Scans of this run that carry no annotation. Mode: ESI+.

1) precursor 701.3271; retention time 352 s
mz:
184.070,684.473,684.508,532.423,268.273,415.335,550.424,549.394,548.402,562.346,416.335,185.066,119.082
norm. int.:
100,68,59,45,35,26,25,20,20,15,9,6,4

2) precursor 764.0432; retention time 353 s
mz:
725.550,703.570,184.071,704.581,764.045,705.583,706.533,666.478,619.472,579.523,726.551,706.572,542.482,726.576
norm. int.:
100,83,68,64,58,56,22,22,15,12,12,10,10,9

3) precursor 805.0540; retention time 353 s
mz:
746.472,622.487,184.072,745.474,621.482,782.569,780.548,803.536,781.558,802.538,805.049,703.572,600.498,645.482
norm. int.:
100,65,63,49,43,34,32,31,24,23,20,13,12,11

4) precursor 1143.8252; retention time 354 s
mz:
725.555,1143.832,703.572,726.558,806.563,804.539,704.559,782.573,802.532,778.522,184.073,805.553,778.548,783.581
norm. int.:
100,97,75,35,22,18,18,16,14,13,12,10,8,8

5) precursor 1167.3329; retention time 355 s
mz:
1167.323,725.555,828.548,804.548,806.560,802.536,726.559,666.488,782.581,745.552,746.550,782.541,829.547,1136.335
norm. int.:
100,80,30,24,14,14,11,9,9,8,8,8,8,7

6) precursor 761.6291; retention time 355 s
mz:
703.574,184.072,744.552
norm. int.:
100,22,2

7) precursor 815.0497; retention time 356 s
mz:
757.555,756.555,806.568,184.073,807.569,782.571,815.042
norm. int.:
100,79,77,26,10,8,6

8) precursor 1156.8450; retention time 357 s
mz:
778.535,725.563,804.558,779.542,726.550,805.555,828.565,728.523,782.580,703.579,806.569,704.568,766.530,727.560
norm. int.:
100,85,78,50,44,40,34,32,24,23,14,12,12,11

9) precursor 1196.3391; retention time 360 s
mz:
1196.328,804.557,805.556,806.562,782.578,778.528,828.553,779.540,829.540,756.564,830.550,780.554,778.555,184.073
norm. int.:
100,38,22,20,15,13,12,9,8,6,6,5,5,4

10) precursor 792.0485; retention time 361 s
mz:
733.555,733.477,609.485,184.072,651.533,734.559,792.043,369.351,370.355,778.535,779.537,754.534,755.542,405.392
norm. int.:
100,55,51,35,32,30,28,27,26,26,25,16,15,13

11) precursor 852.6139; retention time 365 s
mz:
852.606,794.569,184.073,807.563,808.576,793.471,754.542,669.498
norm. int.:
100,67,12,9,5,2,2,2

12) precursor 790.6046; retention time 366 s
mz:
732.554,369.352,184.073,404.391,649.520
norm. int.:
100,13,13,7,3

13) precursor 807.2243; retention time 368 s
mz:
184.072,185.075,804.998,125.000,86.097,184.961,496.339,184.857,497.343
norm. int.:
100,22,13,9,5,4,3,3,2

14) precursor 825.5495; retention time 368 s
mz:
825.542,550.330,478.327,806.571,623.508,807.570,697.421,785.438,551.338,697.921,479.330,184.072,661.420,712.275
norm. int.:
100,12,12,6,5,4,4,2,2,2,2,1,1,1

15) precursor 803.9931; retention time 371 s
mz:
783.574,782.569,745.479,184.073,621.484,784.576,758.571,185.077,599.510,801.993
norm. int.:
100,85,46,44,41,31,29,4,4,2

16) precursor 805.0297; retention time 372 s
mz:
621.484,746.481,745.474,622.489,782.572,184.073,759.576,758.574,784.574,783.575,760.579,717.593,146.982,600.506
norm. int.:
100,92,87,79,25,24,21,13,11,11,8,8,8,7

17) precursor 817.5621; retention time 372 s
mz:
759.573,184.073,783.573,758.570,784.574,782.568,628.539,785.581,806.564,185.076,194.056
norm. int.:
100,18,13,10,10,6,5,3,3,2,2

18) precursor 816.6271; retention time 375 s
mz:
758.570,816.618,184.072,782.569,783.573
norm. int.:
100,28,14,7,6

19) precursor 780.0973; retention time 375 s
mz:
759.570,721.474,597.484,758.568,760.570,184.072,575.501,146.981,185.077,778.045
norm. int.:
100,86,67,66,54,35,15,7,4,3

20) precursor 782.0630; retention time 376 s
mz:
184.072,780.073,125.000,496.337,86.097,526.326,780.552,478.328
norm. int.:
100,15,8,6,3,3,3,2

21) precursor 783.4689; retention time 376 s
mz:
184.073,185.075,781.076,125.000,86.097,497.344,496.339,184.961,527.332
norm. int.:
100,43,16,9,4,4,3,2,2

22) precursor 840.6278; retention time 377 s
mz:
782.566,184.073
norm. int.:
100,10

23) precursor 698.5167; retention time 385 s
mz:
698.511,681.475,335.260,638.162,364.261,119.086,557.494,337.282,547.396,594.162,561.377,557.534,656.161,656.182
norm. int.:
100,80,28,24,11,11,9,5,5,4,3,3,3,3

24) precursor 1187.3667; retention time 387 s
mz:
806.568,784.587,1187.364,807.571,785.589,747.492,184.073,623.504
norm. int.:
100,68,24,15,10,7,5,3

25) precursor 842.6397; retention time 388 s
mz:
784.584,842.637,184.073
norm. int.:
100,23,10

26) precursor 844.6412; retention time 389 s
mz:
786.592,844.638,785.588,184.072,806.564,185.076
norm. int.:
100,48,14,9,3,2

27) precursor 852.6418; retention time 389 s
mz:
579.534,794.598,184.072,808.589,751.555,793.587,807.558,102.127,807.604,806.576,794.639,792.488,625.495
norm. int.:
100,46,20,10,8,4,4,4,4,3,3,3,3

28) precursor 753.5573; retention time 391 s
mz:
581.539,694.515,570.525,580.535,579.534
norm. int.:
100,38,22,17,14

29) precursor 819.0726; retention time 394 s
mz:
184.073,810.603,185.076,811.602,816.995,636.507,760.504,735.571,809.594,124.999,635.499
norm. int.:
100,32,7,7,3,3,3,3,3,2,2

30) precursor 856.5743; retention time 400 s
mz:
856.582,798.604,760.586,673.514,797.507,184.072,671.494,769.591,853.835,769.615,797.548,623.503,791.568,773.531
norm. int.:
100,18,12,12,11,5,4,3,3,3,1,1,1,1

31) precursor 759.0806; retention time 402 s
mz:
184.073,185.077,125.000
norm. int.:
100,12,2

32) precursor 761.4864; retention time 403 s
mz:
184.073,185.075,759.163,125.000,184.857,184.962,497.344,86.097,496.340,578.522,505.348
norm. int.:
100,39,24,11,6,5,5,5,4,3,2

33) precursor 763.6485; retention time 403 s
mz:
184.073,185.076,186.078,761.158,187.081,124.999
norm. int.:
100,55,43,8,7,3

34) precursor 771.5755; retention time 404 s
mz:
760.586,184.073,761.585,723.490,599.499,185.076,578.523,577.520,194.058,724.497
norm. int.:
100,39,18,15,9,5,4,3,3,2

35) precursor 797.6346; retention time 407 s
mz:
786.602,184.073,787.604,749.509,625.519,760.585,783.568,603.539,761.594,185.075,750.506
norm. int.:
100,23,22,12,8,8,3,3,2,2,2

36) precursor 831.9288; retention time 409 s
mz:
773.506,649.516,811.600,810.603,184.074,786.607,627.532,812.610,146.981,812.634,829.969,812.588,829.932,185.075
norm. int.:
100,96,63,46,25,14,9,6,4,4,3,3,2,2

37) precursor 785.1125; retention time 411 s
mz:
184.073,783.574,185.075,782.564,760.593,124.999,86.096,760.536,750.484,782.096,761.620,761.586,750.525,760.569
norm. int.:
100,13,13,11,10,5,3,3,3,3,3,3,3,2

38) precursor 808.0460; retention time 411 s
mz:
787.602,786.601,749.509,184.073,625.518,788.607,603.538,185.077,146.982,805.996
norm. int.:
100,70,58,54,49,47,10,6,4,2

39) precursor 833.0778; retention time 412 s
mz:
774.516,650.518,649.516,773.509,627.537,146.981,184.071,628.539,833.082,489.239,341.308,829.948,469.272
norm. int.:
100,96,80,62,8,6,6,6,6,3,3,3,3

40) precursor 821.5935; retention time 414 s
mz:
821.604,810.598,184.073,194.057,628.536,787.605,808.582,809.582,788.609,786.601,811.601,649.511,195.060,627.536
norm. int.:
100,10,8,7,5,3,3,2,2,2,2,1,1,1

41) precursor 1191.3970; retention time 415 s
mz:
786.600,808.581,809.584,810.595,787.604,1191.386,788.602,184.072,811.598,749.508,750.510
norm. int.:
100,60,59,49,48,39,13,9,6,4,4

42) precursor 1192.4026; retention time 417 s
mz:
786.599,787.604,812.617,810.596,811.602,809.587,788.605,808.589,184.073,813.622,789.613
norm. int.:
100,46,34,27,20,18,17,12,8,5,3

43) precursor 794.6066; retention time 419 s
mz:
794.599,653.552,184.073,786.601
norm. int.:
100,43,12,7

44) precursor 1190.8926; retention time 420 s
mz:
1190.885,808.574,786.597,809.590,796.586,787.613,774.595,834.599,775.607,787.584,797.590,782.571,813.634,810.591
norm. int.:
100,96,81,54,41,32,29,25,22,20,18,13,12,11

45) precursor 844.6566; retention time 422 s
mz:
786.601,184.072
norm. int.:
100,13

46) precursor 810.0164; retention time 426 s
mz:
184.073,784.580,785.582,808.035,750.512,626.517,786.615
norm. int.:
100,13,7,4,3,3,2

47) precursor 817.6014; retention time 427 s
mz:
800.620,812.613,184.073,758.522,759.584,759.640,800.529,801.624,655.611,186.077,185.077,761.596,813.634,651.537
norm. int.:
100,96,78,62,49,34,33,23,22,18,15,14,13,12

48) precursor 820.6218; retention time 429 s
mz:
820.627,762.602,184.073,679.568
norm. int.:
100,94,20,2

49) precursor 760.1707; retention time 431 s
mz:
184.073,185.075,742.631,125.000,758.191
norm. int.:
100,9,2,2,2

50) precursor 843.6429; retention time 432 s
mz:
787.604,785.652,184.073,681.621,784.535,663.614,786.609,185.075,760.599,786.574,680.633,770.422,785.557,662.603
norm. int.:
100,95,40,21,15,12,7,4,3,3,3,2,2,2

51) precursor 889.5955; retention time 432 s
mz:
788.617,799.515,807.638,219.175,184.072,686.389,802.622,742.437,789.613,829.485,789.638,524.281,743.465,624.567
norm. int.:
100,68,36,32,23,15,12,10,9,9,8,7,7,6

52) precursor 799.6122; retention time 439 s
mz:
788.616,184.073,789.618,751.523,627.534,606.552,194.056,605.555,185.077
norm. int.:
100,30,15,12,7,5,5,4,2

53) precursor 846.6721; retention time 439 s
mz:
788.615,846.668,184.072
norm. int.:
100,21,10

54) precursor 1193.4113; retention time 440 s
mz:
1193.407,810.599,833.655,788.617,834.656,789.618,811.605,837.600,807.635,786.644,184.075,811.656,811.575,816.648
norm. int.:
100,97,70,66,36,22,19,9,8,7,6,6,6,4

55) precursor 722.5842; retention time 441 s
mz:
581.544,580.542,579.537
norm. int.:
100,16,12

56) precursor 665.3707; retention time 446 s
mz:
623.325,567.261,665.374,605.311,630.538,215.142,648.545,511.194,271.204,361.095,417.164,297.125,648.569,159.080
norm. int.:
100,54,50,13,9,8,7,6,5,4,4,4,4,3

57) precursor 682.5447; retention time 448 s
mz:
682.547,339.293,665.514,383.258,647.497,309.223,281.229,623.334,211.144,337.273,614.181,215.180,239.183,173.133
norm. int.:
100,78,30,19,19,11,9,4,4,4,3,3,3,3

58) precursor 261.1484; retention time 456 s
mz:
98.975,242.974,107.084,159.030,59.063,200.025,140.980,99.980
norm. int.:
100,28,28,23,21,13,11,9

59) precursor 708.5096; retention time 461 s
mz:
708.506,663.456,607.388,567.567,495.265,551.326,551.350,667.226,593.535,566.571,439.214,430.237,667.250,651.199
norm. int.:
100,25,14,9,6,6,2,1,1,1,1,1,1,1

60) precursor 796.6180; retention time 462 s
mz:
778.658,616.606,737.549,264.269,598.593,250.254,184.074,655.596,634.610,600.607,591.560,663.434,736.541,613.545
norm. int.:
100,45,40,17,15,13,12,8,8,8,7,5,4,4

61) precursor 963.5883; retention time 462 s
mz:
685.432,963.597,301.139,809.642,756.567,946.707,859.654,835.682,467.256,903.606
norm. int.:
100,68,5,4,4,3,3,3,2,2

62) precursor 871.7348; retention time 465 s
mz:
813.684,871.737,184.073
norm. int.:
100,23,12

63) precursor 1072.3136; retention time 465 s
mz:
1072.310,371.104,355.070,429.093,445.120,1037.275,810.647,809.667,664.449,1037.239,281.048,663.448,503.109,1038.606
norm. int.:
100,15,10,8,8,5,4,4,3,3,3,3,2,2

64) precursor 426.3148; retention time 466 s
mz:
426.319,162.943,264.265,417.826,417.322,222.016,417.301,409.399,265.270,355.227,136.928,184.079,148.121,383.172
norm. int.:
100,13,11,8,6,5,5,3,3,2,2,2,1,1

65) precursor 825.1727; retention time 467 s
mz:
184.073,766.553,185.075,810.648,811.652,813.675,809.651,814.676
norm. int.:
100,15,10,9,7,7,4,4

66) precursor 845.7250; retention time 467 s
mz:
787.664,184.072
norm. int.:
100,13

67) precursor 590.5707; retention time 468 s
mz:
590.567,195.123,377.323,133.083,89.060,291.240,427.308,573.416,391.333,151.095,247.203,430.390,177.116,573.397
norm. int.:
100,19,4,3,3,3,2,2,1,1,1,1,1,1

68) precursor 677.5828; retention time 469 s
mz:
617.177,677.582,579.528,616.176,59.063,558.164
norm. int.:
100,31,10,9,5,3

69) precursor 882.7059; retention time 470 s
mz:
824.653,824.554,823.561,184.071,819.553,835.670,822.662,822.622,846.567,823.527,822.517,781.596
norm. int.:
100,13,8,8,6,6,4,4,3,3,2,2

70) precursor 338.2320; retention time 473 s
mz:
59.062,60.064,60.081,149.027,279.090,279.151,303.223,280.185,83.084,88.114,101.056,255.143
norm. int.:
100,21,15,8,6,6,5,5,3,3,2,2

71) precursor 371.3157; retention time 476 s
mz:
268.971,59.063,166.951,129.054,356.233,147.072,259.195,111.045,227.143,101.062,259.185,71.085,355.215,354.335
norm. int.:
100,60,48,38,36,29,24,20,15,10,8,6,5,5

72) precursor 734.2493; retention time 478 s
mz:
616.173,674.234,734.239
norm. int.:
100,17,12

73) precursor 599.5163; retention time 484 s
mz:
599.515,59.062,581.554,231.098,369.351,413.265,370.355,315.285,313.276,507.560,582.543,321.241,301.135,209.077
norm. int.:
100,12,6,4,2,2,1,1,1,1,1,1,1,1

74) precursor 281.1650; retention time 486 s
mz:
151.028,150.026,149.022,281.163,207.090,206.088,205.083,123.034,122.032,121.028
norm. int.:
100,86,54,22,18,10,5,4,4,3

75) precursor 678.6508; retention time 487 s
mz:
678.645,618.179,580.548,643.533,59.063,661.455,602.571,616.172,619.200,619.168,661.538,291.242,619.144,614.575
norm. int.:
100,14,13,5,5,2,2,2,1,1,1,1,1,1

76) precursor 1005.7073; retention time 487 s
mz:
1005.702,932.613,311.200,876.550,219.173,255.137,820.489,764.427,367.260,423.323,988.676,199.074,658.380,708.369
norm. int.:
100,33,22,21,14,12,10,4,3,3,3,2,1,1

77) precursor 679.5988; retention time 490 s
mz:
59.062,619.183,644.625,369.347,60.060
norm. int.:
100,36,11,6,6

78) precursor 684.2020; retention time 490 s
mz:
684.202,429.086,341.019,355.072,616.181,221.083,281.049,207.035,638.146,643.284,666.581,266.997,400.974,666.639
norm. int.:
100,17,11,8,7,3,2,2,2,1,1,1,1,1

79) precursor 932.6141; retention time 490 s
mz:
932.615,219.175,876.552,820.487,311.201,255.137,837.679,838.706,199.079,872.573,708.395,764.475,764.438,876.499
norm. int.:
100,17,15,7,7,7,5,3,2,2,2,2,2,2

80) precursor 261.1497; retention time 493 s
mz:
98.976,141.008,160.003,160.039,159.030,244.082,99.976,220.060,142.049,201.056,184.057,140.001
norm. int.:
100,37,31,31,31,19,19,18,15,9,8,7

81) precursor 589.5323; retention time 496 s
mz:
589.525,59.063,311.251,221.116,370.364,571.567,370.340,587.644
norm. int.:
100,17,2,2,2,2,1,1

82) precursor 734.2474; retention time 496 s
mz:
616.176,674.230,593.584,734.258,638.153,594.174,184.070
norm. int.:
100,24,7,6,4,2,2

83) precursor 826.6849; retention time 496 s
mz:
815.697,184.073,816.716,654.606,778.608,548.523,779.631,548.493,279.152,808.658,475.422,778.576,809.706,783.574
norm. int.:
100,22,20,14,12,10,8,7,6,4,3,3,3,3

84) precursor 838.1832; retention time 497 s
mz:
779.611,778.609,655.616,654.611,838.180
norm. int.:
100,50,48,35,13

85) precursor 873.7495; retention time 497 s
mz:
815.699,184.071,786.604,813.541,838.697,268.981,645.610
norm. int.:
100,14,14,3,3,2,2

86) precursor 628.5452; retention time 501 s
mz:
628.549,411.349,383.313,467.403,439.377,355.279,495.454,593.542,350.338,611.554,523.474,309.275,355.307,183.169
norm. int.:
100,28,26,24,13,7,4,3,3,2,2,2,1,1

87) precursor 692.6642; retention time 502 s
mz:
414.268,413.263,692.666,301.141,302.144,59.062,577.518
norm. int.:
100,61,34,28,20,2,2

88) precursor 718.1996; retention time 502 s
mz:
616.176,718.199,617.178
norm. int.:
100,23,6

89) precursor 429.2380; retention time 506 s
mz:
429.242,165.090,383.330,163.109,201.124,177.085,149.097,191.107,205.116,177.129,175.113,179.105,88.114,303.226
norm. int.:
100,33,6,6,5,4,4,3,3,3,2,2,2,2

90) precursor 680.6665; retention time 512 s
mz:
680.668,663.453,59.063,607.388,551.327,495.265,604.602,662.648,439.204,622.619,264.268
norm. int.:
100,35,14,10,6,5,4,1,1,1,1

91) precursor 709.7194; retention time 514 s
mz:
709.709,88.112,604.598,622.618,619.494,619.514,670.616,650.131,264.265,594.501,670.595,59.064,431.246,604.652
norm. int.:
100,21,14,4,3,2,2,2,2,2,1,1,1,1

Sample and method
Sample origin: Mus musculus
Study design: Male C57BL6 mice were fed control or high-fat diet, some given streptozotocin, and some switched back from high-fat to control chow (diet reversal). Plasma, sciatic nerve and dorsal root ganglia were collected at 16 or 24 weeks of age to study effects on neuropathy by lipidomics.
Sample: strain: C57BL/6; treatment: control diet; time: 16 weeks of age; material: plasma
Study: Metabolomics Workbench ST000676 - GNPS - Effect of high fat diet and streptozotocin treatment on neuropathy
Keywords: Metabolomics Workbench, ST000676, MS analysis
